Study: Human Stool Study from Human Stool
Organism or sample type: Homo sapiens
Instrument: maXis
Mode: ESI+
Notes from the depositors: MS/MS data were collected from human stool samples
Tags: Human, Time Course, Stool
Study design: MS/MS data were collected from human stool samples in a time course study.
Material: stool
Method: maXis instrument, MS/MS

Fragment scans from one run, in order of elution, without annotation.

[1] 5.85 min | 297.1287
strong (>30%): 147.070 133.056
medium (5-30%): 159.069 149.049 148.073 134.059 132.048 121.057 119.077 107.042 105.063 103.048
weak (<5%): 185.084 171.068 145.053 144.046 131.040 129.062 115.047 108.046 106.067 91.048

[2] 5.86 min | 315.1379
strong (>30%): 149.050 147.070 133.056 121.057 107.042
medium (5-30%): 159.069 134.059 122.059 105.063 103.048
weak (<5%): 185.082 171.069 150.052 148.073 145.055 131.039 119.076 115.047 108.046 106.066 93.064 91.049

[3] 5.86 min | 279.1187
strong (>30%): 171.070 147.072 133.056 107.043 105.063
medium (5-30%): 237.080 185.084 173.079 172.075 169.062 159.069 157.091 157.055 146.060 145.052 141.090 141.057 132.050 131.040 119.075 109.095 103.045

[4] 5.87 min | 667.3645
strong (>30%): 177.102 133.078 102.062
medium (5-30%): 351.192 301.139 221.127 188.096 180.089 178.105 175.087 168.098 166.077 161.112 155.091 147.030 146.085 144.068 134.081 131.064 124.074 115.071 113.056

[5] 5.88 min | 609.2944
strong (>30%): 303.153 180.092
medium (5-30%): 485.218 484.215 317.130 304.156 181.095 124.068
weak (<5%): 482.151 347.140 305.163 301.136 288.126 287.122 257.114 182.096 182.070 166.077 164.062 162.080 147.071 133.057

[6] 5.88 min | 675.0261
strong (>30%): 177.102 166.078 144.068 133.078 124.072 102.062
medium (5-30%): 673.339 673.320 481.229 349.163 303.150 287.126 236.078 221.125 199.110 190.111 188.093 180.090 175.085 168.097 155.090 146.087

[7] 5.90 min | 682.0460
strong (>30%): 180.093 177.103 146.086 133.079 124.074 102.063
medium (5-30%): 304.157 303.155 265.153 254.130 221.124 199.114 178.106 175.089 168.097 166.079 155.090 144.070 134.084 117.085
weak (<5%): 111.068 89.056

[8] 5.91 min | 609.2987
strong (>30%): 303.156 180.093
medium (5-30%): 484.219 304.158 301.140 182.073 181.096 164.063 124.069
weak (<5%): 485.222 483.212 482.205 347.146 318.135 317.134 302.144 288.127 287.126 232.085 183.073 138.085 122.055

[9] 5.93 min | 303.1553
strong (>30%): 180.092 164.062 136.069 124.071 120.075
medium (5-30%): 272.080 244.081 182.070 181.095 179.084 165.065 138.085 134.089 125.075 121.082 110.055
weak (<5%): 180.051 147.072 137.074 136.107 122.089 94.060

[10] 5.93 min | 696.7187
strong (>30%): 177.103 133.079 124.074 102.063
medium (5-30%): 303.150 283.158 265.155 239.135 221.126 199.111 180.093 175.086 168.099 167.084 166.078 155.090 146.087 144.070 134.082 131.063 117.086 113.054

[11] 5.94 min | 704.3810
strong (>30%): 177.104 166.083 144.069 133.079 124.074
medium (5-30%): 456.227 416.151 393.196 343.149 305.146 303.150 301.139 277.104 221.124 199.112 188.094 180.093 175.090 159.080 155.091 146.084 102.063

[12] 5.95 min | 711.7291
strong (>30%): 177.103 133.080 124.074 102.062
medium (5-30%): 303.152 272.116 232.117 221.126 188.095 180.091 178.105 175.087 168.098 166.081 161.108 155.091 155.065 146.087 144.070 134.083 131.062 111.068

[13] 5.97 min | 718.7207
strong (>30%): 180.090 177.102 133.080
medium (5-30%): 553.144 375.190 303.158 301.095 291.118 289.139 272.115 232.112 221.128 194.109 188.093 178.107 175.090 168.098 166.079 146.087 144.070 124.073 102.063

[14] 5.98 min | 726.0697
strong (>30%): 177.103 146.086 133.080 102.063
medium (5-30%): 599.189 598.188 415.154 343.147 303.153 272.114 244.024 221.130 219.112 190.111 188.093 180.093 168.096 166.079 155.093 144.071 134.082 124.074

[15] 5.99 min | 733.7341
strong (>30%): 177.104 166.079 133.080
medium (5-30%): 419.172 416.153 415.153 347.137 303.158 243.142 232.120 221.128 210.103 188.095 180.093 175.087 155.093 146.087 144.069 134.083 131.064 124.073 102.063

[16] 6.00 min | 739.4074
strong (>30%): 177.103 133.080 124.075 102.063
medium (5-30%): 304.158 303.152 232.117 221.126 210.107 188.093 180.096 175.085 168.101 166.081 159.093 155.092 146.086 144.070 134.085 131.063 117.084 111.068

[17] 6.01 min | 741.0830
strong (>30%): 177.104 133.080
medium (5-30%): 303.157 301.137 265.149 254.130 221.125 188.096 180.092 178.108 175.088 168.098 166.083 155.092 155.061 146.089 144.072 134.082 131.065 124.075 117.089 102.063

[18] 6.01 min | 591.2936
strong (>30%): 591.291 467.218 466.212 344.155 343.149
medium (5-30%): 468.225 465.203 464.197 455.160 450.185 438.184 394.197 332.094 330.084 299.123 287.133 254.129 180.093 177.104 166.080 138.026 133.081

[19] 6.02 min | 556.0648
strong (>30%): 177.105 133.080 124.074 102.064
medium (5-30%): 554.294 430.162 423.204 387.198 312.150 303.156 276.157 275.171 240.106 206.074 180.093 166.080 155.092 155.067 146.088 144.073 142.085 121.060

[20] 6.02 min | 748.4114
strong (>30%): 180.092 177.104 166.081 146.087 133.080 124.074 102.062
medium (5-30%): 623.186 457.133 454.090 432.222 344.153 343.147 303.161 289.138 221.128 210.104 201.099 188.092 155.093 144.071 134.081

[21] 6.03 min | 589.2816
strong (>30%): 466.213 465.206 464.201 343.152 177.105 133.081
medium (5-30%): 589.280 467.220 447.201 422.219 421.219 406.196 405.187 392.184 348.196 346.177 344.156 333.171 299.128 166.083 144.071 102.063

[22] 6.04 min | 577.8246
strong (>30%): 177.105 146.087 133.081 124.075 102.064
medium (5-30%): 221.128 180.093 178.108 175.087 168.100 166.082 159.095 155.094 144.072 134.084 131.064 117.087 111.067
weak (<5%): 525.269 199.114 188.098 115.069

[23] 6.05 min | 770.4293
strong (>30%): 177.105 155.091 146.087 133.081 124.076 102.064
medium (5-30%): 468.174 303.156 265.156 221.129 199.113 188.094 180.091 175.091 168.100 166.082 155.067 144.071 137.054 134.084 131.065 117.086

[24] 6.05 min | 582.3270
strong (>30%): 177.104 146.087 133.080 124.076 102.064
medium (5-30%): 569.285 456.148 437.221 349.167 265.157 221.133 199.118 196.082 190.112 188.096 180.094 175.088 168.099 166.082 155.091 144.070 137.056

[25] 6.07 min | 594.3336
strong (>30%): 343.154 177.107 146.089 133.082 124.077 102.065
medium (5-30%): 592.297 481.247 467.222 466.217 465.208 393.197 344.158 303.157 221.132 180.097 168.102 166.083 162.108 155.094 144.074 131.065

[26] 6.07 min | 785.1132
strong (>30%): 177.106 166.082 133.082 124.075 102.066
medium (5-30%): 309.182 303.163 301.141 265.150 232.116 221.129 210.107 199.117 190.114 180.096 175.092 155.094 146.088 144.074 134.086 131.069 89.058

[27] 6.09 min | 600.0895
strong (>30%): 177.105 133.080 124.075 102.064
medium (5-30%): 221.129 190.112 180.092 168.099 159.096 155.092 146.088 144.072 134.085 131.064 117.085 111.071
weak (<5%): 303.155 219.112 188.091 181.099 178.107 166.082

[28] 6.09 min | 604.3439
strong (>30%): 180.094 177.105 146.088 133.081 124.075 102.064
medium (5-30%): 482.209 393.195 303.156 301.143 287.128 221.128 188.097 182.072 178.108 175.090 168.100 166.082 159.093 155.092 144.071 138.028

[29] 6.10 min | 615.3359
strong (>30%): 177.105 146.089 144.070 133.081 102.064
medium (5-30%): 525.271 481.243 437.215 393.191 222.128 221.130 210.108 190.110 188.094 180.092 178.108 168.100 166.082 155.093 134.083 124.076 111.071

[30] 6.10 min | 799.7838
strong (>30%): 177.104 155.092 146.087 133.080 102.063
medium (5-30%): 427.257 343.146 286.099 272.118 265.146 221.131 219.111 212.118 188.096 180.093 175.092 166.080 155.066 144.072 134.087 124.076 117.087

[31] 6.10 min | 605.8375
strong (>30%): 303.157 180.094 133.080
medium (5-30%): 484.223 305.139 301.140 299.129 287.130 221.131 210.103 181.099 177.105 166.080 155.092 146.087 144.071 124.073 102.063
weak (<5%): 481.250 480.198 182.072 134.085

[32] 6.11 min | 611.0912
strong (>30%): 180.093 177.104 133.079 124.074 102.063
medium (5-30%): 484.217 319.147 304.157 303.156 287.125 221.127 182.073 181.097 178.105 168.098 166.080 155.091 146.085 144.070 134.083 131.063
weak (<5%): 175.086

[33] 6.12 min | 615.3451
strong (>30%): 177.103 166.082 133.079 102.063
medium (5-30%): 613.310 481.242 393.192 349.162 265.147 221.125 188.096 180.093 175.086 174.064 168.098 155.092 146.085 144.069 134.084 124.074 117.084 111.066

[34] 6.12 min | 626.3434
strong (>30%): 177.103 133.079 124.074 102.063
medium (5-30%): 613.312 525.263 481.241 437.208 221.127 190.110 188.093 180.092 178.105 175.086 168.098 166.081 155.091 146.087 144.069 137.056 134.083
weak (<5%): 393.192

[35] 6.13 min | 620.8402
strong (>30%): 177.104 133.079 124.075 102.063
medium (5-30%): 539.983 265.153 221.126 180.092 175.086 168.097 166.079 155.090 146.086 144.070 134.082 117.086
weak (<5%): 466.172 232.117 131.062 115.068 113.055 111.068

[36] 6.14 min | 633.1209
strong (>30%): 177.109 133.084 124.079 102.066
medium (5-30%): 347.155 303.162 221.134 180.098 178.112 168.103 166.086 155.097 146.091 144.075 134.086 131.068 117.089 115.073
weak (<5%): 343.160 265.162 188.098 159.101

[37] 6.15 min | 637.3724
strong (>30%): 347.154 303.165 180.099 177.108 133.084
medium (5-30%): 512.234 468.241 348.157 344.166 343.160 304.166 221.133 188.098 181.101 175.089 168.103 166.085 155.096 146.091 144.074 124.078 102.066

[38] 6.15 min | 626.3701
strong (>30%): 177.108 144.074 133.083 124.079 102.066
medium (5-30%): 613.331 466.191 343.166 318.130 303.163 284.137 232.124 221.135 188.100 180.099 175.092 168.102 166.085 155.095 146.091 137.058 131.069

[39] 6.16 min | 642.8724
strong (>30%): 177.109 133.084 124.078 102.066
medium (5-30%): 221.134 199.118 188.098 180.098 178.110 175.093 168.104 166.086 155.096 146.091 144.074 134.087 131.068 117.089
weak (<5%): 265.162 210.112 113.058 111.071

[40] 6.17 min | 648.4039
strong (>30%): 177.115 133.088 124.083 102.069
medium (5-30%): 221.141 210.120 199.128 188.105 180.104 178.117 175.100 168.107 166.092 155.099 146.096 144.079 134.092 131.071 117.092 115.077 113.062
weak (<5%): 569.327

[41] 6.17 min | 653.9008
strong (>30%): 177.114 133.088 124.083 102.070
medium (5-30%): 221.142 188.105 175.097 168.109 166.092 155.101 146.096 144.079 134.091 131.071
weak (<5%): 481.269 437.240 210.118 180.104 178.118 137.062 117.092 111.075

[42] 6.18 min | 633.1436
strong (>30%): 347.163 303.174 180.104 177.114 133.088 124.083 102.069
medium (5-30%): 508.205 344.176 343.169 289.158 221.140 202.087 188.106 174.073 168.067 166.090 155.101 146.097 144.079 117.093 111.074

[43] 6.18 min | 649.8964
strong (>30%): 177.115 146.097 133.087 124.082 102.069
medium (5-30%): 437.247 393.220 331.181 303.173 232.133 221.141 199.130 188.105 180.104 178.119 175.099 168.110 166.091 155.101 144.078 134.093 117.092

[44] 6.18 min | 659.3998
strong (>30%): 177.115 146.096 133.088 124.083
medium (5-30%): 569.324 525.295 481.268 221.140 199.126 188.104 178.118 175.096 168.109 166.092 155.100 144.079 117.093 111.075 102.069
weak (<5%): 265.169 190.123 134.090

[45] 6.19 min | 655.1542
strong (>30%): 177.113 133.087 124.082 102.069
medium (5-30%): 221.141 199.128 178.116 175.094 168.109 166.090 155.101 146.095 144.077 134.092 131.072 117.092 111.074
weak (<5%): 219.124 190.121 188.105 159.102 113.062

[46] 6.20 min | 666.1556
strong (>30%): 177.113 146.095 133.087 124.082 102.069
medium (5-30%): 265.167 221.140 199.127 188.105 180.103 175.097 168.108 166.090 155.100 144.078 134.090 131.070 117.092 111.073
weak (<5%): 190.120 178.116 113.060

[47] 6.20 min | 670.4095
strong (>30%): 177.113 133.087 124.082 102.069
medium (5-30%): 393.212 221.139 210.118 188.105 180.103 178.116 168.108 166.091 155.100 146.094 144.078 134.090 131.071 117.092
weak (<5%): 569.317 219.124 199.126 175.097

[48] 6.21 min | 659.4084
strong (>30%): 177.113 133.087 124.082 102.069
medium (5-30%): 536.249 331.177 315.055 313.150 309.198 303.168 221.138 188.103 180.104 168.107 166.090 155.100 149.084 146.096 144.079 134.092 117.092 113.060

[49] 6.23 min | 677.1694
strong (>30%): 177.114 133.088 124.082 102.070
medium (5-30%): 221.141 199.127 178.116 175.098 168.109 166.092 155.101 146.096 144.078 134.091 131.072 117.093
weak (<5%): 265.168 180.104 159.104 115.078 113.061 111.073

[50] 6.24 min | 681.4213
strong (>30%): 353.235 177.114 133.088 124.082 102.069
medium (5-30%): 437.240 349.188 303.176 221.142 210.120 199.129 190.120 188.105 180.104 175.097 168.108 166.092 155.102 146.096 144.077 134.091 131.073

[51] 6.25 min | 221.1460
strong (>30%): 181.091 163.080 135.048 115.060
medium (5-30%): 187.033 182.098 171.070 160.060 153.061 152.053 151.045 145.073 143.051 139.043 135.083 131.056 121.031 115.031 107.093 93.985 85.064 69.029

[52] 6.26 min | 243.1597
strong (>30%): 182.093 181.092
medium (5-30%): 240.077 210.026 205.126 197.118 191.097 188.228 186.037 181.030 179.035 163.081 153.094 153.058 148.062 145.116 139.043 119.096 117.042 107.050 106.083 105.074

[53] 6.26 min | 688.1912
strong (>30%): 177.118 146.099 133.090 124.084 102.071
medium (5-30%): 419.325 401.319 221.146 219.131 199.128 188.109 175.103 168.111 166.095 155.104 144.081 134.094 131.073
weak (<5%): 265.173 180.106 117.096 115.080

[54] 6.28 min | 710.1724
strong (>30%): 177.110 133.085 124.080 102.067
medium (5-30%): 221.136 199.123 188.101 178.113 175.093 168.105 166.089 155.097 146.092 144.075 134.088 131.067 117.089 115.074
weak (<5%): 265.164 190.116 159.098 111.072

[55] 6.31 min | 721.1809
strong (>30%): 177.110 133.085 124.079 102.067
medium (5-30%): 312.159 221.135 199.124 175.094 168.105 166.088 155.098 146.092 144.076 134.089 131.067 117.089
weak (<5%): 190.118 188.099 180.100 164.105 147.079 111.071

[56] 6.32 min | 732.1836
strong (>30%): 177.110 133.085 124.080 102.067
medium (5-30%): 221.136 199.122 178.113 175.095 168.105 166.088 155.097 146.093 144.074 134.089 131.069 117.091 113.059
weak (<5%): 265.164 190.119 188.101 159.102 157.085

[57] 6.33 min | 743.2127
strong (>30%): 177.115 146.096 133.088 124.083 102.070
medium (5-30%): 221.141 199.129 190.122 178.118 175.098 168.109 166.092 159.104 155.102 144.079 134.091 131.072 117.094
weak (<5%): 265.169 188.105 113.062 111.074

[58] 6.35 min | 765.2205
strong (>30%): 177.114 133.088 124.082 102.069
medium (5-30%): 455.211 221.141 199.128 188.105 175.098 168.108 166.091 155.100 149.061 147.083 146.096 144.079 134.091 131.072 117.093
weak (<5%): 265.169 178.117 113.061

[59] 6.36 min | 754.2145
strong (>30%): 177.114 133.088 124.082 102.069
medium (5-30%): 249.187 222.143 221.140 199.126 190.123 188.105 175.098 168.107 166.090 155.100 146.095 144.077 134.090 131.071 117.092 113.062 111.074
weak (<5%): 219.124

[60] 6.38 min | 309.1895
strong (>30%): 164.107 149.058 147.081 121.064 107.049
medium (5-30%): 235.108 201.127 201.031 186.089 180.100 152.153 151.042 148.075 148.043 147.043 133.099 119.091 119.049 103.055 96.039 93.070 91.052

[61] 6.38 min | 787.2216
strong (>30%): 177.112 133.086 124.080 102.068
medium (5-30%): 221.137 199.125 178.116 175.095 168.106 166.088 155.098 146.093 144.076 134.088 131.069 117.090
weak (<5%): 190.118 188.102 180.100 159.100 115.075 113.059

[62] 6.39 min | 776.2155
strong (>30%): 177.111 146.094 133.085 124.080 102.067
medium (5-30%): 265.165 221.135 199.122 188.104 178.114 175.094 168.105 166.087 155.098 144.076 134.089 131.071 117.091 113.059 111.072
weak (<5%): 303.170 161.116

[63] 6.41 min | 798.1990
strong (>30%): 511.271 303.158 177.105 146.087 133.080 124.076 102.063
medium (5-30%): 499.268 387.199 374.192 221.129 199.115 180.094 175.089 168.099 166.082 155.092 148.105 144.070 134.084 131.064 117.087
